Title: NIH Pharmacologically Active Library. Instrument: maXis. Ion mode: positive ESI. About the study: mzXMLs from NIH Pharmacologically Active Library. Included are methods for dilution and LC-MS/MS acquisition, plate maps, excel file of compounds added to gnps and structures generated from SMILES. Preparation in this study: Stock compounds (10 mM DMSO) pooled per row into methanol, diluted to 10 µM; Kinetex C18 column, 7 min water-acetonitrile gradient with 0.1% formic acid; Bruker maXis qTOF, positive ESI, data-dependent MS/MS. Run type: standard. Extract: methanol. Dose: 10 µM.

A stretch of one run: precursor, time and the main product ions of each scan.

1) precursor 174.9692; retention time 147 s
dominant, over 50%: 106.943 134.938 138.953 144.070 156.958 157.962 158.969 | major, 15 to 50%: 91.053 117.856

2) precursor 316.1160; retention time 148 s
dominant, over 50%: 105.070 119.084 135.077 141.016 206.903 260.055 261.051 | major, 15 to 50%: 107.052 114.004 114.087 120.087 122.008 123.076 126.008 133.966 135.113 136.824 146.078 147.079 154.066 156.016 168.080 170.192 190.018 196.075 197.074 228.891 232.051 244.052 262.062 263.057 272.077 272.132 300.222 316.114

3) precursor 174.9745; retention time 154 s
dominant, over 50%: 114.100 138.952 174.977 | major, 15 to 50%: 90.903 134.944 139.950 140.945 156.980 157.961 | minor, 4 to 15%: 110.879

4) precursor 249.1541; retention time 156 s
dominant, over 50%: 136.072 147.033 | major, 15 to 50%: 134.945 137.072 146.857 159.049 168.930 184.968 205.072 212.962 232.075 244.198 | minor, 4 to 15%: 145.029

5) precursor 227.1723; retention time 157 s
dominant, over 50%: 114.090 | major, 15 to 50%: 114.003 114.132 140.962 174.985 | minor, 4 to 15%: 178.925

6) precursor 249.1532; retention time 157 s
dominant, over 50%: 136.073 | major, 15 to 50%: 58.946 101.947 134.097 134.982 137.075 138.056 138.086 150.910 159.044 160.042 167.910 180.943 184.119 | minor, 4 to 15%: 190.098

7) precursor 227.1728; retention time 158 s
dominant, over 50%: 114.091 | major, 15 to 50%: 96.077 115.093 116.973 134.935 137.073 140.067 148.941 153.052 154.068 155.095 156.972 157.979 162.976 166.959 174.987 188.053 191.916 199.071 202.064

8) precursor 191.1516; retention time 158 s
dominant, over 50%: 114.092 | major, 15 to 50%: 69.076 76.872 114.007 114.072 117.016 130.051 135.164 136.059 145.082 153.005 168.049 175.122 191.150 | minor, 4 to 15%: 96.081 | trace, up to 4%: 108.887

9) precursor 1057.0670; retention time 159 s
dominant, over 50%: 943.992 | major, 15 to 50%: 120.985 133.980 135.009 136.073 158.966 169.197 253.086 399.413 441.323 577.929 586.853 649.129 671.655 797.020 803.935 813.648 817.867 820.692 938.634 943.892 944.987 949.520 990.770 1013.940 | minor, 4 to 15%: 198.976 224.023 355.416 573.802 595.458 654.898 694.659 719.646 940.538 949.471 949.900

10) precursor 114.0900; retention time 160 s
dominant, over 50%: 49.172 54.653 114.091 | major, 15 to 50%: 45.069 45.084 45.093 74.275 96.081

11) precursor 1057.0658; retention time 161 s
dominant, over 50%: 136.073 943.991 | major, 15 to 50%: 487.786 528.843 581.768 680.011 837.887 944.283 945.005 | minor, 4 to 15%: 233.029 504.352 608.300 665.628 674.629 682.671 686.598 699.772 834.561 845.782 847.971 849.688 880.013 918.534 925.012 931.829 945.770 946.003 955.165 969.483 1019.894 | trace, up to 4%: 722.885 947.877 965.858

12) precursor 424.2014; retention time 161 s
dominant, over 50%: 198.042 216.054 | major, 15 to 50%: 109.990 117.010 145.051 152.040 153.042 169.006 170.047 206.071 234.057 234.956 279.058 280.846 282.112 291.061 294.843 311.142 323.212 366.834 407.890

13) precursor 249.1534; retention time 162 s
dominant, over 50%: 136.073 | major, 15 to 50%: 66.956 130.997 137.038 137.073 140.995 159.047 161.054 169.912 234.947 | minor, 4 to 15%: 148.939

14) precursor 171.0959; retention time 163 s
dominant, over 50%: 88.019 114.094 134.940 | major, 15 to 50%: 107.960 130.961 153.006

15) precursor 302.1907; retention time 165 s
dominant, over 50%: 102.074 102.090 | major, 15 to 50%: 72.968 102.110 123.117 166.941 245.880 263.898 | minor, 4 to 15%: 224.793 240.909

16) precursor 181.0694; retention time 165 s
dominant, over 50%: 124.051 | major, 15 to 50%: 63.041 100.931 101.943 125.052 150.024 158.909 168.093 181.066 | minor, 4 to 15%: 97.967

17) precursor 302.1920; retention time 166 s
dominant, over 50%: 102.089 | major, 15 to 50%: 84.097 102.025 103.092 107.085 114.087 123.116 124.123 125.123 128.105 156.963 184.173 198.908 212.915 238.896 243.129 261.930 263.911 279.866

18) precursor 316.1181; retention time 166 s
dominant, over 50%: 97.075 130.053 131.056 260.057 | major, 15 to 50%: 95.118 97.008 99.046 102.039 105.041 108.123 110.094 118.063 125.008 128.009 129.043 135.092 135.116 136.096 141.016 148.068 154.012 154.058 161.084 177.135 178.000 181.080 213.075 216.116 225.064 229.928 245.094 262.055 264.869 287.078 287.898 296.862

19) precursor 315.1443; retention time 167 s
dominant, over 50%: 102.041 130.057 164.090 191.116 260.058 | major, 15 to 50%: 76.872 97.077 98.082 103.043 107.046 117.044 121.069 125.007 126.007 131.061 148.868 149.067 154.018 154.054 156.014 164.048 165.104 178.029 181.080 219.026 224.095 229.002 234.965 251.133 254.910 256.100 262.033 262.057 265.148 300.088 308.917

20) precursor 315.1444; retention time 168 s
dominant, over 50%: 124.079 125.006 132.045 154.020 189.056 260.938 261.054 294.914 | major, 15 to 50%: 90.939 98.955 123.072 128.945 133.051 133.073 135.076 136.091 148.072 149.907 154.044 156.016 159.042 160.077 167.062 176.046 177.106 181.081 196.077 203.056 225.049 227.090 237.881 256.893 257.889 258.065 260.056 269.930

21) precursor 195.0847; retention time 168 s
dominant, over 50%: 110.072 123.041 156.957 | major, 15 to 50%: 112.984 120.952 137.068 138.067 138.953 152.081 174.969 174.988

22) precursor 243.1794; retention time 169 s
dominant, over 50%: 102.090 123.115 145.050 202.106 | major, 15 to 50%: 91.051 93.064 95.089 99.044 101.023 132.970 137.955 140.148 142.129 146.045 162.076 163.926 166.191 179.138 189.070 | minor, 4 to 15%: 108.090 108.992 116.939 128.104 138.955 138.998 143.965 167.920 181.064 184.170 188.081 203.002 203.110 217.153 228.123 235.881

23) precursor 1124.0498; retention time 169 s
dominant, over 50%: 203.053 | major, 15 to 50%: 194.195 204.061 943.990 | minor, 4 to 15%: 133.984 203.093 225.031 501.865 516.158 694.668 733.670 796.019 816.614 846.586 942.699 958.630 995.234 1006.979 1121.245 | trace, up to 4%: 710.570 977.189

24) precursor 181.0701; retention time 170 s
dominant, over 50%: 124.049 | major, 15 to 50%: 85.025 92.129 95.021 97.969 106.047 116.924 124.094 125.056 131.967 152.064 181.069 | minor, 4 to 15%: 96.054 109.027 120.081 122.061 123.895 124.028 125.950 133.980 142.060 163.053 167.067 | trace, up to 4%: 124.116 158.899

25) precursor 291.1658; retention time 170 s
dominant, over 50%: 162.054 174.055 176.068 214.085 231.109 | major, 15 to 50%: 61.921 128.049 130.065 140.030 146.065 147.065 149.990 151.049 157.884 158.057 170.060 173.058 175.060 177.074 178.981 181.077 186.048 188.071 198.060 200.072 201.060 202.073 203.072 212.072 213.070 215.089 224.960 229.092 230.758 244.122 274.162

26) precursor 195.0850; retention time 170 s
dominant, over 50%: 47.990 110.070 123.045 138.064 171.045 174.980 186.928 | major, 15 to 50%: 124.143 134.940 140.056 168.917 181.069

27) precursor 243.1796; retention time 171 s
dominant, over 50%: 102.091 | major, 15 to 50%: 123.117 128.107 | minor, 4 to 15%: 56.967 73.920 76.080 79.919 83.884 95.084 103.094 104.096 114.083 118.921 122.917 124.052 124.121 130.162 181.069 184.169 187.072 193.826 198.973 219.011 | trace, up to 4%: 108.111 125.018 162.961

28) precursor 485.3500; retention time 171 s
dominant, over 50%: 102.089 302.195 485.357 | major, 15 to 50%: 123.117 128.104 129.111 184.166 218.770 219.020 236.019 240.918 268.008 318.832 326.030 353.153 361.021 385.263 417.094 | minor, 4 to 15%: 103.100 184.114 185.174 237.032 253.000 254.900 265.968 295.198 303.201 307.017 325.219 343.900 361.819 376.257 399.098 410.858 424.300 | trace, up to 4%: 429.238

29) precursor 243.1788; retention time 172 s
dominant, over 50%: 102.091 | major, 15 to 50%: 103.091 123.116 128.107 | minor, 4 to 15%: 55.081 94.065 101.851 101.935 102.122 110.094 114.098 124.121 142.115 158.087 174.911 184.171 185.174 219.020 | trace, up to 4%: 224.882

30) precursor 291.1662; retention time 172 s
dominant, over 50%: 162.054 175.048 202.073 231.110 | major, 15 to 50%: 64.973 96.975 131.974 133.048 140.051 146.060 158.034 160.037 168.080 170.052 174.057 176.073 184.076 186.093 188.071 189.111 198.070 201.061 202.101 203.070 211.993 214.083 215.076 215.096 230.888 230.940 231.055 232.112 244.113 245.129 273.151 274.159

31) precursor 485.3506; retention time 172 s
dominant, over 50%: 102.092 303.182 485.357 | major, 15 to 50%: 95.087 116.112 128.108 141.120 143.886 184.169 185.164 188.111 190.950 191.035 199.099 262.868 302.190 303.209 306.793 306.880 334.862 350.878 369.079 446.855 469.113 480.385 | minor, 4 to 15%: 281.163 318.040 334.185 439.255 | trace, up to 4%: 298.067

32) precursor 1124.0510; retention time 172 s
dominant, over 50%: 203.053 | major, 15 to 50%: 107.089 180.080 386.808 589.803 608.687 698.640 713.757 836.556 868.977 880.763 937.036 974.273 1079.904 | minor, 4 to 15%: 682.130 789.982 872.783 894.919 924.927 | trace, up to 4%: 968.374

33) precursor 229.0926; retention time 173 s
dominant, over 50%: 115.053 133.062 161.057 | major, 15 to 50%: 68.037 105.069 111.881 116.065 117.959 118.938 119.047 124.994 162.064 186.971 | minor, 4 to 15%: 88.962 114.094 115.110 134.942 160.052

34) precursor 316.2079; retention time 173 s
dominant, over 50%: 216.121 | major, 15 to 50%: 48.039 77.942 98.986 99.052 102.097 103.090 107.048 114.880 115.039 123.079 127.034 128.106 133.110 135.079 135.116 138.977 143.016 144.063 159.031 159.065 177.095 184.808 188.053 198.041 202.104 217.118 230.066 242.146 260.048 269.924 274.014 | minor, 4 to 15%: 141.018 232.846 272.112 274.060

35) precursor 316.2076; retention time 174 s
dominant, over 50%: 99.043 159.063 216.122 | major, 15 to 50%: 74.109 100.049 101.001 105.067 107.048 115.036 115.110 116.107 121.105 126.013 126.055 141.018 144.078 154.014 155.021 156.011 156.995 167.070 168.088 176.086 182.795 195.139 197.076 198.044 198.089 217.127 260.056 262.055 274.106 | minor, 4 to 15%: 123.117 144.064 206.110 217.978

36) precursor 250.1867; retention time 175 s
dominant, over 50%: 102.094 116.105 126.057 131.049 145.048 159.050 164.941 188.116 202.104 234.956 | major, 15 to 50%: 75.879 99.050 115.055 123.113 124.125 142.120 146.054 147.057 147.108 158.926 160.075 167.930 176.931 180.924 203.107 209.079 212.909 227.976

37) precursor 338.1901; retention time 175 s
dominant, over 50%: 179.026 184.170 | major, 15 to 50%: 105.037 105.942 128.108 144.079 145.977 171.097 180.229 188.108 207.092 229.927 268.862 279.976 281.183 313.203 322.761 331.233 | minor, 4 to 15%: 336.273

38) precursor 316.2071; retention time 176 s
dominant, over 50%: 99.040 102.095 116.107 123.117 | major, 15 to 50%: 56.947 67.950 82.985 99.000 101.025 101.987 110.965 114.980 115.038 117.057 117.077 127.058 131.971 142.123 148.034 151.025 152.030 159.064 161.820 167.073 171.094 176.045 176.106 197.082 198.190 218.027 237.121 242.977 256.259 260.064 261.070 274.904

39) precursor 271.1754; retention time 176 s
dominant, over 50%: 167.072 | major, 15 to 50%: 182.097 | minor, 4 to 15%: 90.030 98.984 102.090 142.110 145.058 147.064 152.032 164.901 166.071 178.906 180.085 183.099 200.861 201.864 239.937 243.030 | trace, up to 4%: 62.980 169.199 207.181

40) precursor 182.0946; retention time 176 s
dominant, over 50%: 123.939 140.054 166.070 167.072 | major, 15 to 50%: 90.100 120.135 142.072 164.050 168.072 180.080 182.091
